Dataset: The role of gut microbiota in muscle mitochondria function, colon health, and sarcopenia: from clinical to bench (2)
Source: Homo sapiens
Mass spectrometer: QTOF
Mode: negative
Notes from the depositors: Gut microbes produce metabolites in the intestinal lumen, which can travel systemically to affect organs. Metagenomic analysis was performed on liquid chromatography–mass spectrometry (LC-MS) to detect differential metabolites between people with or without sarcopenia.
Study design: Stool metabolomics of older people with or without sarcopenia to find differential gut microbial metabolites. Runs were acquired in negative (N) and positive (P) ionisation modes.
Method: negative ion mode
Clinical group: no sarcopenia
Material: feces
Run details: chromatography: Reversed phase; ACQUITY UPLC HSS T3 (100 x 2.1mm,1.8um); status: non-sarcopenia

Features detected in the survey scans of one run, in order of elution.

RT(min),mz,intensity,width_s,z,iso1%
0.20,327.920,3.2e2,4,-,-
0.25,605.885,3.5e2,9,-,-
0.29,362.848,2.5e2,2,-,-
0.30,379.920,2.8e2,9,-,-
0.34,327.920,3.4e2,3,-,-
0.38,447.916,2.5e2,6,-,-
0.40,605.885,2.8e2,3,-,-
0.46,628.871,3.6e2,17,-,-
0.52,103.977,3.1e2,7,-,-
0.58,605.885,3.5e2,7,-,-
0.58,379.921,2.6e2,3,-,-
0.59,447.917,3.0e2,3,-,-
0.60,197.962,3.5e2,9,-,-
0.61,299.906,3.5e2,4,-,-
0.62,103.977,3.3e2,3,-,-
0.68,205.998,1.2e3,1,-,-
0.68,254.997,7.1e2,3,-,-
0.68,130.943,6.2e2,3,-,-
0.68,240.969,3.6e2,3,-,-
0.69,286.003,1.2e3,3,-,-
0.69,291.988,9.4e2,3,-,-
0.69,368.006,9.0e2,2,-,-
0.69,301.978,7.1e2,3,-,-
0.69,383.981,7.5e2,3,-,-
0.69,465.983,7.3e2,2,-,-
0.69,161.093,7.3e2,4,-,-
0.69,481.956,7.0e2,2,-,-
0.69,687.022,6.4e2,2,-,-
0.69,589.044,6.3e2,2,-,-
0.69,981.016,3.5e2,3,-,-
0.70,545.011,1.2e3,3,-,-
0.70,320.996,1.2e3,2,-,-
0.70,560.985,1.1e3,2,-,-
0.70,402.998,1.0e3,2,-,-
0.70,301.001,9.7e2,4,-,-
0.70,702.997,8.4e2,2,-,-
0.70,539.994,8.1e2,2,-,-
0.70,227.102,7.4e2,3,-,-
0.70,387.026,7.0e2,2,-,-
0.70,336.970,6.9e2,2,-,-
